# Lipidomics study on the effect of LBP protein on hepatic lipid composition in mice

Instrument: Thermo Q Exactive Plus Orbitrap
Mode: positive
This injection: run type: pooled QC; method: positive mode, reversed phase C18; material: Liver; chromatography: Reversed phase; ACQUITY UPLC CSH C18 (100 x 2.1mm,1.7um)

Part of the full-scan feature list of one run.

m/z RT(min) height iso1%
1040.957 17.79 3.1e6 76
996.932 17.79 1.9e6 67
1073.022 17.79 9.5e5 -
1481.264 17.79 9.0e5 67
1347.241 17.79 8.4e5 122
862.858 17.81 7.0e6 60
936.891 17.81 6.3e6 67
1091.029 17.81 2.6e6 -
1117.044 17.81 1.3e6 -
915.817 17.81 1.3e6 -
967.854 17.81 1.0e6 -
655.545 17.81 9.6e5 48
1193.109 17.83 2.3e6 -
853.725 17.83 1.2e6 -
301.227 17.83 1.2e6 -
953.832 17.85 3.6e6 -
888.873 17.85 1.6e6 79
791.668 17.88 5.0e6 67
535.429 17.88 3.5e6 35
1165.078 17.88 2.6e6 -
1002.940 17.88 2.2e6 69
1161.070 17.88 1.3e6 -
1028.956 17.88 1.2e6 -
836.841 17.88 9.9e5 -
673.649 17.88 9.1e5 -
946.917 17.90 1.3e7 69
1094.980 17.90 1.2e7 60
1092.966 17.90 1.2e7 87
1137.030 17.90 1.2e7 81
972.934 17.90 4.0e6 73
1071.907 17.90 3.4e6 84
976.923 17.90 2.4e6 70
266.734 17.90 2.2e6 30
266.985 17.90 1.8e6 -
1075.942 17.90 1.6e6 82
1108.998 17.90 1.2e6 79
1120.997 17.90 1.0e6 72
647.633 17.92 2.7e6 53
1118.995 17.92 1.8e6 -
1281.060 17.92 8.8e5 -
894.883 17.94 9.9e6 64
621.617 17.94 2.9e6 50
796.694 17.94 9.4e5 -
1042.972 17.96 4.5e6 79
1091.955 17.96 4.1e6 -
285.257 17.96 3.0e6 -
537.445 17.96 2.9e6 46
444.374 17.96 1.8e6 -
990.940 17.98 7.4e6 68
1016.956 17.98 4.5e6 75
1145.018 17.98 1.8e6 77
965.925 17.98 1.7e6 -
1271.086 17.98 1.5e6 104
1245.069 17.98 1.1e6 -
1080.967 18.00 4.2e6 64
890.887 18.00 2.9e6 77
1191.099 18.00 1.2e6 67
1261.170 18.02 5.4e6 91
1172.036 18.02 2.3e6 -
1083.006 18.04 4.2e6 72
1056.989 18.04 2.5e6 -
1121.015 18.04 2.5e6 92
864.872 18.04 9.8e5 51
1000.963 18.04 8.9e5 -
1064.936 18.06 1.1e7 74
1090.952 18.06 8.6e6 81
974.949 18.06 4.0e6 68
1179.075 18.09 8.2e6 89
1149.032 18.09 5.0e6 89
948.931 18.09 4.9e6 -
1077.955 18.09 4.5e6 97
1246.158 18.09 4.3e6 100
1175.046 18.09 3.5e6 85
1165.060 18.09 3.1e6 77
1038.921 18.09 2.7e6 77
1147.034 18.09 2.5e6 73
316.042 18.09 2.5e6 -
315.792 18.09 2.4e6 -
1135.019 18.09 1.6e6 87
1161.032 18.09 1.5e6 -
1233.137 18.09 1.2e6 -
1092.966 18.11 1.1e7 87
1178.063 18.11 3.6e6 -
922.915 18.11 3.3e6 -
1273.100 18.11 1.8e6 52
1097.024 18.13 1.6e7 83
1138.033 18.13 1.2e7 49
1071.008 18.13 9.5e6 89
1044.989 18.13 2.8e6 68
266.985 18.13 1.2e6 -
1110.001 18.13 1.2e6 -
1124.037 18.15 1.3e7 41
1173.050 18.15 2.1e6 100
1200.070 18.17 1.3e6 -
1111.035 18.19 8.9e6 83
1085.019 18.19 5.6e6 81
1059.004 18.19 1.9e6 -
1329.231 18.21 3.9e6 129
1177.064 18.23 5.8e6 85
266.734 18.23 2.5e6 27
1163.045 18.23 2.0e6 74
266.985 18.23 1.9e6 -
1118.983 18.23 1.2e6 99
944.861 18.26 7.2e6 59
946.876 18.26 6.0e6 -
942.848 18.26 3.5e6 -
980.861 18.26 2.7e6 55
970.876 18.26 2.5e6 64
968.861 18.26 2.5e6 -
914.815 18.26 2.0e6 -
917.834 18.26 1.9e6 -
301.224 18.26 1.7e6 -
966.848 18.26 1.2e6 -
940.830 18.26 1.1e6 -
941.832 18.26 1.1e6 -
913.801 18.26 1.1e6 -
1176.070 18.26 1.0e6 -
992.861 18.26 9.7e5 -
1004.861 18.26 9.7e5 -
974.907 18.26 8.8e5 -
813.684 18.26 8.8e5 -
1099.035 18.27 1.6e7 87
1073.019 18.27 6.1e6 57
1314.220 18.27 3.0e6 98
1209.144 18.27 2.2e6 104
333.058 18.27 1.9e6 -
332.807 18.27 1.8e6 -
1183.128 18.27 1.7e6 59
1181.082 18.29 2.6e6 -
1077.956 18.29 2.2e6 90
1201.081 18.29 1.3e6 98
1080.966 18.31 4.8e6 87
1113.051 18.34 6.6e6 75
1139.067 18.34 5.5e6 80
1087.035 18.34 3.2e6 84
1120.998 18.38 2.0e6 97
1179.080 18.40 1.3e7 91
1101.050 18.40 1.0e7 73
1165.062 18.40 4.3e6 95
1205.101 18.40 1.0e6 -
1153.083 18.42 1.3e7 85
1075.035 18.42 1.6e6 -
1211.161 18.42 1.0e6 93
1237.176 18.42 1.0e6 -
1141.082 18.49 3.1e6 88
1167.098 18.49 2.8e6 84
1115.066 18.49 2.3e6 74
1193.109 18.51 1.0e6 77
391.283 18.51 8.8e5 -
1123.013 18.54 1.2e6 -
1155.098 18.56 9.7e6 82
1467.373 18.56 8.6e6 117
1181.114 18.56 8.2e6 85
1129.082 18.56 5.9e6 78
1207.127 18.56 2.4e6 85
920.860 18.58 3.0e6 -
1321.173 18.58 1.2e6 97
948.799 18.62 1.6e7 62
946.784 18.62 1.5e7 67
894.753 18.62 1.5e7 59
844.738 18.62 1.1e7 58
927.817 18.62 1.1e7 -
820.737 18.62 1.0e7 51
822.752 18.62 8.7e6 -
944.769 18.62 8.2e6 80
868.739 18.62 7.0e6 58
636.555 18.62 6.1e6 38
918.753 18.62 5.3e6 67
269.226 18.62 5.1e6 -
810.600 18.62 4.9e6 51
786.599 18.62 4.9e6 39
862.785 18.62 4.8e6 48
888.799 18.62 4.5e6 -
818.721 18.62 4.3e6 60
760.583 18.62 4.2e6 44
610.540 18.62 4.1e6 39
918.846 18.62 4.1e6 59
890.816 18.62 4.0e6 60
768.553 18.62 3.9e6 48
663.453 18.62 3.7e6 -
943.849 18.62 3.4e6 -
634.540 18.62 3.3e6 45
953.832 18.62 3.3e6 -
886.785 18.62 3.3e6 57
916.833 18.62 3.2e6 -
842.722 18.62 3.2e6 56
860.769 18.62 3.1e6 63
904.750 18.62 2.8e6 86
985.897 18.62 2.7e6 -
638.572 18.62 2.7e6 35
599.503 18.62 2.7e6 43
218.693 18.62 2.6e6 -
892.740 18.62 2.5e6 62
972.798 18.62 2.4e6 63
602.522 18.62 2.3e6 -
970.783 18.62 2.2e6 72
968.769 18.62 2.2e6 74
816.705 18.62 2.2e6 50
792.552 18.62 2.1e6 -
834.600 18.62 2.0e6 48
978.845 18.62 2.0e6 -
974.814 18.62 1.9e6 -
834.754 18.62 1.9e6 29
792.705 18.62 1.8e6 61
903.738 18.62 1.8e6 -
866.722 18.62 1.8e6 52
858.755 18.62 1.7e6 54
662.571 18.62 1.7e6 36
972.893 18.62 1.7e6 67
794.721 18.62 1.6e6 43
814.689 18.62 1.6e6 82
218.189 18.62 1.6e6 -
928.753 18.62 1.6e6 61
977.834 18.62 1.5e6 -
969.865 18.62 1.5e6 -
813.685 18.62 1.5e6 -
612.555 18.62 1.5e6 52
218.944 18.62 1.4e6 -
658.539 18.62 1.4e6 50
1169.111 18.62 1.4e6 75
893.834 18.62 1.4e6 -
942.756 18.62 1.3e6 70
908.772 18.62 1.3e6 -
1195.129 18.62 1.3e6 77
218.699 18.62 1.3e6 -
787.666 18.62 1.2e6 46
225.196 18.62 1.2e6 -
876.899 18.62 1.1e6 -
932.783 18.62 1.1e6 -
1004.862 18.62 1.1e6 82
856.743 18.62 1.1e6 -
648.629 18.62 1.1e6 -
931.775 18.62 1.1e6 -
224.693 18.62 1.0e6 -
812.654 18.62 1.0e6 -
744.552 18.62 1.0e6 -
337.273 18.62 9.6e5 -
630.619 18.62 9.3e5 -
218.440 18.62 8.9e5 -
911.790 18.62 8.8e5 -
660.555 18.62 8.8e5 -
790.690 18.62 8.4e5 -
218.950 18.62 8.4e5 -
282.278 18.64 2.0e6 -
765.576 18.64 1.7e6 37
301.227 18.64 1.7e6 -
865.804 18.64 1.5e6 52
750.558 18.64 1.1e6 75
1183.128 18.69 4.1e6 96
1209.144 18.69 3.9e6 88
1157.113 18.69 3.5e6 75
1535.435 18.71 1.4e6 140
1235.156 18.71 8.7e5 106
1197.143 18.76 1.0e6 88
1480.337 18.78 8.8e5 -
1389.288 18.80 2.8e6 111
1211.160 18.82 2.5e6 83
892.830 18.82 2.1e6 -
1237.174 18.82 1.9e6 62
1185.141 18.82 1.8e6 67
1505.351 18.82 1.7e6 119
1455.333 18.84 9.2e5 95
1481.351 18.89 2.7e6 114
1547.397 18.93 2.4e6 131
1391.304 18.93 1.3e6 135
1239.190 18.93 9.4e5 73
1457.351 18.95 1.5e7 103
1573.413 18.95 5.7e6 131
1365.288 18.95 1.5e6 127
1431.335 18.95 1.3e6 102
1523.397 19.00 2.6e6 121
1549.413 19.04 7.6e6 107
1459.366 19.08 8.4e6 110
1615.461 19.08 1.6e6 131
1433.351 19.11 1.1e7 111
1641.476 19.11 4.0e6 128
1499.398 19.11 3.9e6 109
1502.408 19.11 8.9e5 -
1591.460 19.15 2.0e6 121
1617.476 19.20 4.5e6 132
965.921 19.20 8.4e5 28
1567.460 19.26 2.0e6 145
1685.543 19.35 9.8e5 129
1595.491 19.39 1.3e7 119
1530.448 19.39 4.0e6 57
1569.476 19.44 1.4e7 123
1661.539 19.44 5.2e6 123
1598.511 19.57 2.9e6 58
1663.553 19.57 2.8e6 134
1637.538 19.59 2.4e6 135
1730.605 19.59 8.7e5 -
878.913 20.05 1.1e6 58
878.733 20.07 1.1e6 -
948.892 20.14 6.5e6 -
764.573 20.14 2.9e6 -
921.863 20.14 2.0e6 -
950.899 20.14 1.6e6 -
885.777 20.14 1.3e6 -
876.877 20.18 8.4e5 -
210.079 20.31 9.1e5 -
883.769 20.38 5.8e6 62
881.753 20.44 4.7e6 61
897.725 20.44 2.0e6 63
899.741 20.44 1.9e6 59
232.115 20.47 1.0e6 -
870.754 20.49 1.6e7 58
928.829 20.49 1.6e7 56
948.799 20.49 1.2e7 60
930.844 20.49 1.0e7 57
758.568 20.49 9.8e6 47
950.813 20.49 9.7e6 54
946.784 20.49 9.0e6 69
894.753 20.49 8.1e6 58
806.568 20.49 7.7e6 49
844.738 20.49 6.8e6 57
782.568 20.49 6.5e6 50
820.737 20.49 5.8e6 62
879.739 20.49 5.5e6 57
786.599 20.49 5.5e6 51
952.828 20.49 5.4e6 49
760.582 20.49 5.3e6 47
944.769 20.49 5.1e6 73
810.599 20.49 4.4e6 53
877.727 20.49 3.9e6 65
868.738 20.49 3.8e6 61
768.552 20.49 3.8e6 46
905.756 20.49 3.8e6 60
903.744 20.49 3.4e6 -
954.844 20.49 3.4e6 58
818.721 20.49 2.8e6 53
918.751 20.49 2.7e6 60
823.756 20.49 2.6e6 -
888.801 20.49 2.5e6 -
834.600 20.49 2.3e6 55
764.522 20.49 2.2e6 52
842.722 20.49 2.1e6 53
974.813 20.49 2.0e6 69
976.829 20.49 2.0e6 61
853.724 20.49 2.0e6 73
980.862 20.49 2.0e6 62
792.552 20.49 1.9e6 47
930.768 20.49 1.9e6 75
972.798 20.49 1.9e6 63
927.739 20.49 1.7e6 77
978.844 20.49 1.7e6 68
860.770 20.49 1.7e6 83
1467.003 20.49 1.6e6 88
813.685 20.49 1.5e6 -
218.693 20.49 1.5e6 -
816.705 20.49 1.5e6 55
932.783 20.49 1.5e6 63
970.785 20.49 1.5e6 63
815.697 20.49 1.5e6 -
968.767 20.49 1.4e6 77
968.862 20.49 1.3e6 77
814.688 20.49 1.3e6 -
929.756 20.49 1.3e6 -
875.708 20.49 1.3e6 -
887.787 20.49 1.2e6 -
792.706 20.49 1.1e6 57
892.737 20.49 1.1e6 69
925.723 20.49 1.0e6 69
966.848 20.49 1.0e6 70
602.521 20.49 1.0e6 -
648.629 20.49 1.0e6 -
734.568 20.49 9.6e5 -
856.743 20.49 9.5e5 -
766.534 20.49 9.5e5 -
218.189 20.49 9.4e5 -
1006.877 20.49 9.3e5 -
987.912 20.49 9.3e5 -
971.881 20.49 9.3e5 -
787.665 20.49 9.3e5 -
913.802 20.49 9.2e5 -
740.521 20.49 9.0e5 46
218.944 20.49 9.0e5 -
600.506 20.49 8.9e5 -
941.833 20.49 8.5e5 -
901.726 20.67 1.3e6 -
904.748 20.67 1.2e6 -
851.712 20.67 8.6e5 -
226.951 20.71 9.8e5 -
921.725 20.76 1.5e6 -
869.697 20.76 9.9e5 55
379.013 20.80 8.7e5 -
932.787 20.83 8.5e5 -
786.599 20.87 1.7e7 48
810.599 20.87 1.5e7 51
783.572 20.87 8.2e6 67
834.599 20.87 6.4e6 55
768.553 20.87 5.9e6 50
813.683 20.87 3.8e6 53
895.712 20.87 3.6e6 59
734.568 20.87 3.3e6 43
764.521 20.87 3.2e6 46
792.552 20.87 2.7e6 49
893.697 20.87 2.6e6 -
787.666 20.87 2.5e6 44
815.697 20.87 2.3e6 53
919.711 20.87 1.8e6 58
